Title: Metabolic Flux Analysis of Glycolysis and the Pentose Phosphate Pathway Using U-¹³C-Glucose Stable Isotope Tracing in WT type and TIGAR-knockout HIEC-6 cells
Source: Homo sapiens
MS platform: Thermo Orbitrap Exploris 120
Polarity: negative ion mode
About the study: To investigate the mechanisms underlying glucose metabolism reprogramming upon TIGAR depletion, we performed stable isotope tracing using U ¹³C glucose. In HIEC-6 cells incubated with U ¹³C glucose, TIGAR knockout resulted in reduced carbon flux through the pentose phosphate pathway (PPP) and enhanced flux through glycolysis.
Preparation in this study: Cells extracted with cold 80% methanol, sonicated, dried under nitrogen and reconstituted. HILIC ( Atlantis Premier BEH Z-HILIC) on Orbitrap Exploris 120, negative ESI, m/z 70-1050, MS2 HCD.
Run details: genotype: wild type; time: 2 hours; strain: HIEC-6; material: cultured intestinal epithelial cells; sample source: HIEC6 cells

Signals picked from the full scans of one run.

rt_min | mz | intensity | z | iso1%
4.73 | 242.9602 | 1.9e5 | - | -
4.73 | 172.1091 | 1.6e6 | - | -
4.73 | 160.9359 | 1.2e6 | - | -
4.73 | 159.9392 | 8.0e5 | - | -
4.73 | 217.0960 | 7.0e5 | - | -
4.73 | 239.0772 | 5.5e5 | - | -
4.73 | 301.0766 | 1.7e6 | - | -
4.73 | 343.1234 | 1.4e6 | 1 | 10
4.73 | 484.0899 | 3.9e5 | - | -
4.73 | 308.0988 | 3.1e5 | - | -
4.73 | 544.1110 | 2.5e5 | - | -
4.73 | 566.0933 | 2.4e5 | - | -
4.73 | 626.1143 | 2.3e5 | - | -
4.74 | 274.0576 | 5.1e5 | - | -
4.74 | 402.0870 | 3.5e5 | - | -
4.74 | 199.0724 | 1.4e6 | - | -
4.74 | 238.0809 | 9.0e5 | - | -
4.74 | 220.0701 | 2.4e5 | - | -
4.74 | 283.2643 | 2.3e5 | - | -
4.74 | 558.2151 | 1.9e5 | - | -
4.75 | 701.1964 | 3.2e5 | - | -
4.75 | 380.1051 | 6.8e5 | - | -
4.75 | 333.0377 | 6.6e5 | - | -
4.75 | 659.1933 | 2.3e5 | - | -
4.75 | 477.1691 | 1.9e5 | - | -
4.76 | 145.0619 | 1.8e6 | - | -
4.76 | 88.0404 | 5.9e5 | - | -
4.76 | 155.0826 | 5.8e5 | - | -
4.76 | 857.3308 | 3.5e5 | - | -
4.76 | 542.1578 | 2.5e5 | - | -
4.76 | 100.9334 | 2.3e5 | - | -
4.76 | 858.2811 | 2.1e5 | - | -
4.76 | 537.1903 | 1.4e6 | 1 | 23
4.76 | 478.0770 | 1.1e6 | 1 | 26
4.76 | 128.0353 | 8.1e5 | - | -
4.76 | 623.2600 | 7.6e5 | - | -
4.76 | 199.0855 | 7.5e5 | - | -
4.76 | 657.1976 | 5.2e5 | - | -
4.76 | 776.2785 | 4.3e5 | - | -
4.76 | 113.0721 | 4.0e5 | - | -
4.76 | 216.3132 | 3.6e5 | - | -
4.76 | 171.0775 | 3.4e5 | - | -
4.76 | 779.2929 | 3.3e5 | - | -
4.76 | 238.9765 | 2.6e5 | - | -
4.76 | 471.1611 | 2.6e5 | - | -
4.76 | 607.0415 | 2.1e5 | - | -
4.76 | 73.0295 | 2.1e5 | - | -
4.77 | 383.1685 | 8.7e5 | - | -
4.77 | 254.0238 | 7.8e5 | - | -
4.77 | 933.3634 | 7.2e5 | 1 | 40
4.77 | 202.0743 | 5.6e5 | - | -
4.77 | 379.1489 | 4.4e5 | - | -
4.77 | 433.2054 | 4.1e5 | - | -
4.77 | 128.0547 | 3.6e5 | - | -
4.77 | 728.2130 | 3.5e5 | 1 | 74
4.77 | 215.8851 | 3.3e5 | - | -
4.77 | 757.3106 | 3.2e5 | - | -
4.77 | 484.0979 | 2.9e5 | - | -
4.77 | 862.3475 | 2.9e5 | - | -
4.77 | 511.1067 | 2.8e5 | - | -
4.77 | 216.3154 | 2.6e5 | - | -
4.77 | 968.3000 | 2.4e5 | - | -
4.77 | 512.1048 | 2.4e5 | - | -
4.77 | 109.0408 | 2.3e5 | - | -
4.77 | 435.0693 | 2.3e5 | - | -
4.77 | 781.2457 | 2.0e5 | - | -
4.77 | 651.1776 | 1.7e6 | 1 | 29
4.77 | 460.1548 | 1.5e6 | 1 | 19
4.77 | 856.3280 | 1.1e6 | - | -
4.77 | 242.1147 | 6.1e5 | - | -
4.77 | 466.1749 | 4.4e5 | - | -
4.77 | 156.9446 | 3.6e5 | - | -
4.77 | 215.8833 | 3.3e5 | - | -
4.77 | 214.0486 | 2.0e5 | - | -
4.78 | 280.0030 | 1.2e6 | - | -
4.78 | 619.1934 | 6.5e5 | 1 | 31
4.78 | 258.1096 | 6.1e5 | - | -
4.78 | 83.0614 | 2.8e5 | - | -
4.78 | 699.2428 | 3.7e5 | - | -
4.78 | 99.9257 | 3.1e5 | - | -
4.78 | 457.1930 | 5.3e5 | - | -
4.78 | 641.1749 | 1.9e5 | - | -
4.79 | 194.9058 | 1.7e6 | - | -
4.79 | 114.9493 | 7.2e5 | - | -
4.79 | 558.2153 | 4.5e5 | 1 | 30
4.79 | 783.1992 | 2.0e5 | - | -
4.79 | 332.0398 | 1.4e6 | 1 | 18
4.79 | 570.2554 | 6.5e5 | - | -
4.79 | 320.0839 | 6.2e5 | - | -
4.79 | 462.1082 | 5.5e5 | - | -
4.80 | 301.0766 | 1.9e6 | - | -
4.80 | 402.0869 | 3.0e5 | - | -
4.80 | 544.1111 | 2.7e5 | - | -
4.80 | 566.0933 | 2.6e5 | - | -
4.80 | 356.0167 | 2.5e5 | - | -
4.80 | 389.1259 | 1.9e5 | - | -
4.80 | 484.0899 | 3.2e5 | - | -
4.80 | 238.9128 | 3.2e5 | - | -
4.80 | 203.0230 | 2.5e5 | - | -
4.80 | 626.1145 | 2.4e5 | - | -
